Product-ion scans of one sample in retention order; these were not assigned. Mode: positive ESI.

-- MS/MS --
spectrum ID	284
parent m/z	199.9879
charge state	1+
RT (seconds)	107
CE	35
158.154,269
158.984,999
159.978,56

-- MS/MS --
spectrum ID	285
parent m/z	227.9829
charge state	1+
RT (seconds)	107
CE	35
186.921,999

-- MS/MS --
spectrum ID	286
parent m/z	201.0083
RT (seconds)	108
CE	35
155.006,822
159.111,264
159.964,999
177.866,34
183.001,226
185.794,147

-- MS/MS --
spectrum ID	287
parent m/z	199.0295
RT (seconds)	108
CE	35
74.054,220
100.126,86
153.092,58
157.953,999
180.992,57

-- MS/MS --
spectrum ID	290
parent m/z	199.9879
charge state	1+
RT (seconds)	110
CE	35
155.048,36
158.143,262
159.013,999
159.958,65

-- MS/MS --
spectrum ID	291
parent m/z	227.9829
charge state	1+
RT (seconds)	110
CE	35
186.952,999

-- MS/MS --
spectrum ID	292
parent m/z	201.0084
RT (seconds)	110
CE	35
154.968,646
159.019,156
160.067,999
182.975,190
185.977,117

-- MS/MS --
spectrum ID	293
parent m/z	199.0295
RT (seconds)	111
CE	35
100.121,78
152.993,53
158.014,999
181.199,53

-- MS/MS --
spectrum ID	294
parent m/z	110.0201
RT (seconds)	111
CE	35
69.071,870
104.868,999
106.101,649

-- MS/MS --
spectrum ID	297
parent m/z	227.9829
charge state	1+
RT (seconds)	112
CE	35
186.945,999

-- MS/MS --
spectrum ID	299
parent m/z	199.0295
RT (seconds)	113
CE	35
74.095,208
100.124,80
153.049,70
158.031,999
181.051,47

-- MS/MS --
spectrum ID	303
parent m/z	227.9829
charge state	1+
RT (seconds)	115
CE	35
186.969,999

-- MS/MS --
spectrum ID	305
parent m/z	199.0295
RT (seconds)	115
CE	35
153.011,45
158.011,999
181.082,63

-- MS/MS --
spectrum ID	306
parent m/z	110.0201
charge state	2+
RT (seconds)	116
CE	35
89.604,999
98.441,241

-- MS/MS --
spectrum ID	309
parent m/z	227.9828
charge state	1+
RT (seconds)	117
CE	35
186.924,999

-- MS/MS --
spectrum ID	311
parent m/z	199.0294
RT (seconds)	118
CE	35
100.137,84
153.047,48
157.147,42
158.046,999
181.115,52

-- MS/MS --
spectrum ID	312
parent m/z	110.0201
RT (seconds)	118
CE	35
65.971,298
66.934,165
69.029,999
93.086,91
105.114,600

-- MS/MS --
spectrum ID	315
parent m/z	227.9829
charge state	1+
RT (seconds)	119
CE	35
187.027,999

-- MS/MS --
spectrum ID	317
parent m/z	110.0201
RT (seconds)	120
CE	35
89.640,999
98.443,251

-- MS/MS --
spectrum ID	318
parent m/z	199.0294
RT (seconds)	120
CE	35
74.071,202
153.097,50
158.025,999
181.046,49

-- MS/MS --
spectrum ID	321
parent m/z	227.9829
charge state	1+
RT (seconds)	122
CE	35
186.919,999

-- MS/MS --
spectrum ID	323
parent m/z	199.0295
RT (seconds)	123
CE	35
74.093,223
153.082,47
157.966,999
181.051,56

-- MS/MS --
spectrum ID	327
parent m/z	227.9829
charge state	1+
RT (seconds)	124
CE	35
186.962,999

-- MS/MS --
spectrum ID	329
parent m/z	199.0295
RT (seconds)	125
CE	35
74.087,241
153.154,48
158.024,999
181.118,51
183.902,30

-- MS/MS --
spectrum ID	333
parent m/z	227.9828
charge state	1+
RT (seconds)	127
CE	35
186.935,999

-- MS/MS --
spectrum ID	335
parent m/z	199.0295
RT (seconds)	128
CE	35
153.107,38
158.020,999
181.145,52

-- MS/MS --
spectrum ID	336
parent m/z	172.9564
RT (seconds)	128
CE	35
127.021,39
131.960,999
143.016,35

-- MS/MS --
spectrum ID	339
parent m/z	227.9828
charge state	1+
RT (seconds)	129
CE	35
186.930,999

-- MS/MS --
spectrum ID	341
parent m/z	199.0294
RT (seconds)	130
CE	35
74.033,222
100.135,74
153.017,44
157.947,999
181.207,46

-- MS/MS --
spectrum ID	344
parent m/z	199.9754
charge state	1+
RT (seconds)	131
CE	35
158.126,281
158.979,999
159.981,58

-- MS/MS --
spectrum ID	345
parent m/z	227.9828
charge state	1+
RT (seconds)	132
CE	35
186.943,999

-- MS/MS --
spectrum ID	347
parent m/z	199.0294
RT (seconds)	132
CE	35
74.057,269
100.126,77
153.078,48
158.000,999
181.148,65

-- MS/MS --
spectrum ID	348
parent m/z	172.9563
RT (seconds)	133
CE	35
127.085,57
131.934,999
143.057,49

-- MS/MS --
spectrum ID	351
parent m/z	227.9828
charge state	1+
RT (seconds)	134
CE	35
186.961,999

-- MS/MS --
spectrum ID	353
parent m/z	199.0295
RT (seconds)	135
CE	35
100.107,73
153.143,52
158.000,999
181.099,51

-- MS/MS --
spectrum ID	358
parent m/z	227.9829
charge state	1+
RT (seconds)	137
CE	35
186.946,999

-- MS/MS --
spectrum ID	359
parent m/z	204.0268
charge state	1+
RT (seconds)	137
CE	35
162.989,999
181.025,235

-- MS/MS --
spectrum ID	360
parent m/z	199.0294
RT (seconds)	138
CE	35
100.106,125
153.081,70
158.042,999
181.143,83

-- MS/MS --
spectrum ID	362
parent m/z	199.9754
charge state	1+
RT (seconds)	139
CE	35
158.011,255
158.976,999
160.018,32

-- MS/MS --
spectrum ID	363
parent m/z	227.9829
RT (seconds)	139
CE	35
186.913,999

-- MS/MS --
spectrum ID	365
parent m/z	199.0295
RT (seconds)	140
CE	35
74.057,251
100.126,82
153.155,38
158.006,999
181.107,67

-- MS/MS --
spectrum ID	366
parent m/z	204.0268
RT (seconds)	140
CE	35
163.125,999
180.953,276

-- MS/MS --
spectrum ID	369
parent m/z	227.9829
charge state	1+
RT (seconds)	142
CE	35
186.949,999

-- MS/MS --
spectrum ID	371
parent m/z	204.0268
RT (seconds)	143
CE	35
163.029,999
180.961,225

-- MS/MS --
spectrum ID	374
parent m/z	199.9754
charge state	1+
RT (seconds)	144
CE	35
158.017,264
158.999,999
159.964,75

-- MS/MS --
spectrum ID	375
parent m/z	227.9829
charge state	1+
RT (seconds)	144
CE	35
186.960,999

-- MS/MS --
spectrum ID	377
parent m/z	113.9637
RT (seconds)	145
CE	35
69.967,257
72.009,57
73.061,999
83.955,97
84.984,84
96.025,168
97.081,356

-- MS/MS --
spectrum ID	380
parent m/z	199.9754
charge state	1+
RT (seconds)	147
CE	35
158.115,309
158.999,999
159.967,58

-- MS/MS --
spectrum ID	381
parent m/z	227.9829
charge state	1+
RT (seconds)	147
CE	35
186.989,999

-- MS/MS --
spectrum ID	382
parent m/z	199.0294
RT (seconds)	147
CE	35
100.069,110
117.156,32
152.955,41
158.030,999
181.156,78

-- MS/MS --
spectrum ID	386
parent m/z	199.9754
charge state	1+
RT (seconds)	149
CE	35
158.154,297
158.982,999
160.009,60

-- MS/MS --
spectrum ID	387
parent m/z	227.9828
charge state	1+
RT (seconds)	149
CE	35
187.032,999

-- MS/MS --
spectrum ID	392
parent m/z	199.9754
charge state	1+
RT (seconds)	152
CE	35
155.002,35
158.019,262
158.973,999
159.947,72

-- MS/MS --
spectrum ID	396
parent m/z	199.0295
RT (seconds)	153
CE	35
74.108,291
153.100,57
158.035,999
181.092,77

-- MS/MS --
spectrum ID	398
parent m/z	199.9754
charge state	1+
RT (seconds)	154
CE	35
158.167,341
158.990,999
159.953,84

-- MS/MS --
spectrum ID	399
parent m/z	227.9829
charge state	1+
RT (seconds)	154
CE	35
186.952,999

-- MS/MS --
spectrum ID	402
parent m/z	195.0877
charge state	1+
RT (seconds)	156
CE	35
138.086,186
139.166,666
151.985,45
154.991,999
173.082,52
178.029,141

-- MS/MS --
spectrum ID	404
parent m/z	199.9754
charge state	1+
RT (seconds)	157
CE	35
158.149,322
159.010,999
160.035,58

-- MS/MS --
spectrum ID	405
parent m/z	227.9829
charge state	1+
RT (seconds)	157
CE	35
186.893,999

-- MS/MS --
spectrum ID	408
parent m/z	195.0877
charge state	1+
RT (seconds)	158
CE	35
138.105,294
139.071,732
152.055,41
155.009,999
172.902,54
178.068,148

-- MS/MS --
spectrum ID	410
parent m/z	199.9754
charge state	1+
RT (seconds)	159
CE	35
158.009,256
159.028,999
160.021,55

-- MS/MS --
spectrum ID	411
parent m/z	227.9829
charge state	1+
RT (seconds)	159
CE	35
186.934,999

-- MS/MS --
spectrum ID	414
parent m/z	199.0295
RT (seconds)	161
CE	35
74.078,295
100.026,107
153.045,62
157.015,32
158.002,999
181.180,103
184.037,31

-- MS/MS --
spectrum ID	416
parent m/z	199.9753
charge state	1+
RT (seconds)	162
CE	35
158.152,346
159.003,999
159.949,55

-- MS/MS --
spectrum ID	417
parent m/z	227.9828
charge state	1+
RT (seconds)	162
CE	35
186.969,999

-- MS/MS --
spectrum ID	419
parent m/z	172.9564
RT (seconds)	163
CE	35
127.039,48
132.006,999
142.993,31

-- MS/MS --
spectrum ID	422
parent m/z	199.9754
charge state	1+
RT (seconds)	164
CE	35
158.090,247
158.955,999
160.006,92

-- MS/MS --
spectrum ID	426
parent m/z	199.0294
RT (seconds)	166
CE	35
74.063,334
100.043,136
127.026,34
153.109,47
158.007,999
181.063,103

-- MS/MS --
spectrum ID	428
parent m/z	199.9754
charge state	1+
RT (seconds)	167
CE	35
74.091,32
158.031,239
158.985,999
160.019,76

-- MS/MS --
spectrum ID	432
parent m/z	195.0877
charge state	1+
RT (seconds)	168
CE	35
138.051,223
151.939,65
154.988,999
178.145,137

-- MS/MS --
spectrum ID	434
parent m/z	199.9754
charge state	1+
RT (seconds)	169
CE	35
74.096,31
157.975,237
158.977,999
160.081,76

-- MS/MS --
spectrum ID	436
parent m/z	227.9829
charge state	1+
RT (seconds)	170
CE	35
186.944,999

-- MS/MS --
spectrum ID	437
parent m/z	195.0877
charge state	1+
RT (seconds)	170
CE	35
138.074,276
139.141,776
151.892,52
155.086,999
178.022,147

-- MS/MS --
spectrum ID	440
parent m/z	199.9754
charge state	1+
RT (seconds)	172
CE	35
158.103,289
158.956,999
160.018,80

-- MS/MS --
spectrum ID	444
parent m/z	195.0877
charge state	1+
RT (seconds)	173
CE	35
138.077,273
139.174,773
152.107,38
154.950,999
173.044,45
178.110,173

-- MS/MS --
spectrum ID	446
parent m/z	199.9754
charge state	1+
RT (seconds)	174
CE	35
155.014,35
158.017,264
158.981,999
159.991,89

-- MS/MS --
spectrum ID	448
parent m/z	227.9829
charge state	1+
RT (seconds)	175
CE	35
186.925,999

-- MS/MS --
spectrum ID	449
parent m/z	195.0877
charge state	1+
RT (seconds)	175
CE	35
138.103,261
139.091,793
152.143,40
154.927,999
172.996,43
178.047,114

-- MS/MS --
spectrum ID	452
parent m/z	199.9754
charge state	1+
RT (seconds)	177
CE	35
158.113,330
159.006,999
159.972,92

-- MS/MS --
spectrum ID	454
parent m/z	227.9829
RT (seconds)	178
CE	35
186.990,999

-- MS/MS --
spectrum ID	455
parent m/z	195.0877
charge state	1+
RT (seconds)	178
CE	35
138.048,259
139.055,694
152.042,34
154.918,999
159.942,37
172.971,49
178.027,151

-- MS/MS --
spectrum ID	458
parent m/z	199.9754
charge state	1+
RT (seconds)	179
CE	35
74.087,34
155.151,31
158.128,327
158.986,999
159.991,89

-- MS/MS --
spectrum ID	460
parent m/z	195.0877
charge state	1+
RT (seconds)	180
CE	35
138.093,236
139.110,661
152.083,47
155.004,999
172.894,36
178.166,200

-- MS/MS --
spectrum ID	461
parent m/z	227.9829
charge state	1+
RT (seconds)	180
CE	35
186.918,999

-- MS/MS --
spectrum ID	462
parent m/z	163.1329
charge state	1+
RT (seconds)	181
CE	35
89.100,324
101.088,93
107.122,999
117.036,39
119.114,77
121.097,43
135.058,236
145.045,126
147.032,81

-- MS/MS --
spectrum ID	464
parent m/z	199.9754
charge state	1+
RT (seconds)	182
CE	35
155.014,31
158.019,244
158.980,999
160.001,82

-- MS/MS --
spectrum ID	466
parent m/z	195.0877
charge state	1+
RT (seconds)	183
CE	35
138.115,331
139.114,689
154.897,999
173.023,40
178.122,135

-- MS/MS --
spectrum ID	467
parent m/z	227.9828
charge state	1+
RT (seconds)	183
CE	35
186.956,999
210.201,37

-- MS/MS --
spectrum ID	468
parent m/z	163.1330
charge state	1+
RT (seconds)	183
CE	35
101.083,75
107.051,999
119.077,100
121.138,73
134.990,261
142.171,31
145.047,131
147.030,67

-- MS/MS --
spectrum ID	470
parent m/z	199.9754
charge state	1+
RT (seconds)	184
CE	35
74.102,36
154.985,53
157.990,250
159.021,999
160.045,77

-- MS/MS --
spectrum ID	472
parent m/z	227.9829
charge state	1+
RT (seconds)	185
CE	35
186.916,999

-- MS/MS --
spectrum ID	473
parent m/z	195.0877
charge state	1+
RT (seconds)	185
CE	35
138.099,300
152.171,60
155.015,999
168.110,32
173.065,56
178.012,137

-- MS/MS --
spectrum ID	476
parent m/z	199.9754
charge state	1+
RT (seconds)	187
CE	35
74.092,38
155.116,34
158.124,297
159.014,999
159.960,96

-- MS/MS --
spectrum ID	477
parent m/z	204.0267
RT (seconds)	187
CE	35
163.010,999
180.977,275

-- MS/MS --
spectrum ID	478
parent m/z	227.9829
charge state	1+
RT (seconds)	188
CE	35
187.036,999

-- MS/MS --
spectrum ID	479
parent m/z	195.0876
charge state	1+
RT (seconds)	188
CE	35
138.123,290
139.129,851
154.991,999
172.984,54
178.056,139
179.149,31

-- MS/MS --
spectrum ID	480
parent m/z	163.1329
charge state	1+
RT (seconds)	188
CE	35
89.123,330
101.040,97
107.056,999
117.054,47
119.129,89
121.024,76
135.079,316
142.175,68
145.080,123
147.081,103

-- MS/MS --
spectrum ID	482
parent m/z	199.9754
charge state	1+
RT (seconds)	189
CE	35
158.175,343
158.976,999
160.027,72

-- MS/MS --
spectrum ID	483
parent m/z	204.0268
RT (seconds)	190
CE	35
163.054,999
181.028,254

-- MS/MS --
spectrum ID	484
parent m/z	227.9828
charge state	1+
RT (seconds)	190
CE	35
186.958,999
210.196,34

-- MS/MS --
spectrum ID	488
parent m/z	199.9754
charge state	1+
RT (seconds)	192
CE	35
74.092,38
158.015,247
159.023,999
160.039,73

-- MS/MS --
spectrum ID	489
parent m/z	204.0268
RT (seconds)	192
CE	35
163.055,999
180.995,226

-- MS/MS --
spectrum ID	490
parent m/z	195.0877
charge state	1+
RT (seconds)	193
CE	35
138.086,313
139.073,999
152.135,63
155.007,991
172.879,32
178.019,152
179.165,43

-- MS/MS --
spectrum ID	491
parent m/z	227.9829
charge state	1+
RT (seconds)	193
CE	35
187.029,999
210.126,33

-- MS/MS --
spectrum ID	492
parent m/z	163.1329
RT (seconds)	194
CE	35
89.079,320
107.079,999
117.048,44
119.150,79
121.078,40
134.994,244
145.149,137
147.063,61
153.064,34

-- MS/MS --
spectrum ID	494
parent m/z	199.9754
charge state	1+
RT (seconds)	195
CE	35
155.121,44
158.959,999
159.967,110

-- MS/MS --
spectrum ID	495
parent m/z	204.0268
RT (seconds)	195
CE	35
163.043,999
181.018,242

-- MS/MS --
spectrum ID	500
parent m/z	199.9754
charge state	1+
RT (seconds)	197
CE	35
74.066,41
155.055,54
158.041,279
159.040,999
159.986,109
176.858,34

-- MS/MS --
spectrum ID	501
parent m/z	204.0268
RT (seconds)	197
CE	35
163.049,999
180.925,241

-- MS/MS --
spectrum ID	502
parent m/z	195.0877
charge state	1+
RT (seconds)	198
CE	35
138.121,299
139.135,831
152.075,80
154.934,999
172.965,51
174.971,33
178.117,153

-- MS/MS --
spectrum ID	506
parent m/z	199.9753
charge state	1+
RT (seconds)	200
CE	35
158.021,255
158.968,999
159.936,66

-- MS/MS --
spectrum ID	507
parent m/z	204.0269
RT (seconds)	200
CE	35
163.042,999
180.971,246

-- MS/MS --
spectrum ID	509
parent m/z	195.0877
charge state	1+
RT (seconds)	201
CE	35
138.080,292
139.091,850
152.093,49
154.962,999
172.848,47
178.009,168

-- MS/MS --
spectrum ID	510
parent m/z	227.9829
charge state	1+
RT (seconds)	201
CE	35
186.947,999

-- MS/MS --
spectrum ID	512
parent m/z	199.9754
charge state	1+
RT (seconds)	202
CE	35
74.072,39
157.976,257
158.996,999
159.998,74

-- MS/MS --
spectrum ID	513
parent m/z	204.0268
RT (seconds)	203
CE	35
163.033,999
181.048,230

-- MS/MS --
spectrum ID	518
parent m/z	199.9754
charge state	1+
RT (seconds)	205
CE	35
74.084,42
158.087,261
159.010,999
160.008,73

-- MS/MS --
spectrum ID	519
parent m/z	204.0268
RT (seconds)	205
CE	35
163.044,999
180.993,235

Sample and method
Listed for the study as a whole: Physcomitrium patens, blank sample
Mass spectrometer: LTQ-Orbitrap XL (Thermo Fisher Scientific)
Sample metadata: strain: Gransden; treatment: 34S treatment; organism: Physcomitrium patens; tissue: gametophore
Project: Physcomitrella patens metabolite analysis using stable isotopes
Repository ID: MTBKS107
